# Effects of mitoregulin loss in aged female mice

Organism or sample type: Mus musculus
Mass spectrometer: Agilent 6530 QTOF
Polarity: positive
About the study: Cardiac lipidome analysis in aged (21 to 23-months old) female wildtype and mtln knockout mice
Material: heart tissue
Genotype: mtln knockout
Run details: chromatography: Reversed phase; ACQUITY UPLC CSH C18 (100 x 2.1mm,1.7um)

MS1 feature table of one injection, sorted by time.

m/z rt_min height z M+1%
228.231 2.52 2.0e4 1 16
634.450 2.52 1.7e4 1 36
688.519 2.52 5.5e3 - -
732.546 2.52 4.5e3 1 40
334.310 2.52 2.5e3 - -
422.322 2.52 2.5e3 - -
590.426 2.53 1.7e4 1 33
946.601 2.53 3.1e3 - -
547.270 2.53 2.9e3 - -
374.304 2.53 2.7e3 - -
648.391 2.53 2.1e3 1 50
437.272 2.53 2.0e3 - -
592.330 2.53 1.9e3 - -
1133.718 2.54 9.8e3 1 64
644.493 2.54 6.1e3 1 38
601.471 2.54 2.8e3 1 26
569.252 2.54 1.8e3 1 38
546.399 2.55 1.6e4 1 37
502.370 2.55 1.4e4 - -
376.226 2.55 4.4e3 1 25
689.522 2.55 2.5e3 - -
390.297 2.57 4.8e3 - -
368.316 2.57 4.5e3 1 32
512.415 2.58 9.7e3 1 35
600.467 2.58 8.0e3 - -
414.322 2.58 5.1e3 - -
626.388 2.58 5.0e3 - -
503.365 2.58 4.6e3 - -
417.337 2.58 2.9e3 - -
588.392 2.58 2.4e3 - -
458.347 2.59 9.7e3 1 34
556.441 2.59 8.4e3 1 34
504.328 2.59 7.1e3 - -
528.393 2.59 6.6e3 - -
551.380 2.59 5.7e3 1 31
505.325 2.59 2.8e3 1 31
434.275 2.59 2.4e3 - -
415.318 2.59 2.1e3 - -
689.896 2.60 5.9e3 2 89
444.368 2.60 5.1e3 1 33
432.784 2.60 3.9e3 - -
370.298 2.60 2.8e3 - -
938.578 2.60 2.3e3 2 100
468.389 2.61 1.0e4 1 28
346.197 2.61 4.7e3 - -
544.338 2.61 2.9e3 - -
380.337 2.62 5.5e3 1 26
300.851 2.62 2.1e3 - -
626.055 2.64 4.4e3 1 34
363.307 2.64 2.8e3 - -
487.355 2.64 2.6e3 - -
607.368 2.66 5.5e3 2 68
417.349 2.66 1.8e3 - -
548.375 2.66 1.7e3 - -
350.305 2.67 3.4e3 - -
172.133 2.67 3.1e3 - -
352.246 2.67 3.0e3 1 24
336.310 2.67 1.8e3 - -
319.283 2.68 2.7e3 - -
372.288 2.70 2.3e3 - -
440.305 2.70 1.8e3 - -
243.184 2.70 1.7e3 - -
588.382 2.71 2.1e3 - -
611.042 2.72 2.8e3 3 126
480.342 2.72 2.3e3 - -
423.225 2.72 2.1e3 - -
557.293 2.73 6.9e3 1 48
658.414 2.73 4.3e3 - -
654.922 2.73 2.6e3 2 98
579.277 2.73 2.3e3 1 44
450.267 2.73 1.8e3 - -
644.398 2.74 9.8e3 1 50
659.434 2.74 3.0e3 1 39
982.644 2.74 2.5e3 1 74
423.220 2.74 2.5e3 - -
436.951 2.74 2.4e3 3 101
658.946 2.74 2.0e3 1 52
448.339 2.74 1.9e3 - -
676.935 2.76 2.4e4 2 86
451.626 2.76 1.4e4 3 80
656.406 2.76 3.1e3 - -
602.354 2.76 2.8e3 1 45
1352.857 2.76 2.5e3 1 80
630.384 2.76 1.8e3 - -
439.634 2.77 2.8e3 3 93
338.972 2.77 2.1e3 2 64
412.378 2.78 1.7e4 1 28
682.772 2.78 1.6e3 - -
550.319 2.79 6.7e3 1 44
620.400 2.79 2.9e3 - -
503.323 2.79 2.3e3 - -
470.380 2.79 2.3e3 - -
661.418 2.80 1.6e4 2 83
482.363 2.80 3.2e3 1 30
1321.823 2.80 1.6e3 - -
441.285 2.83 4.9e3 3 70
442.291 2.83 2.0e3 - -
604.402 2.83 1.8e3 - -
533.313 2.83 1.8e3 - -
824.536 2.83 1.7e3 - -
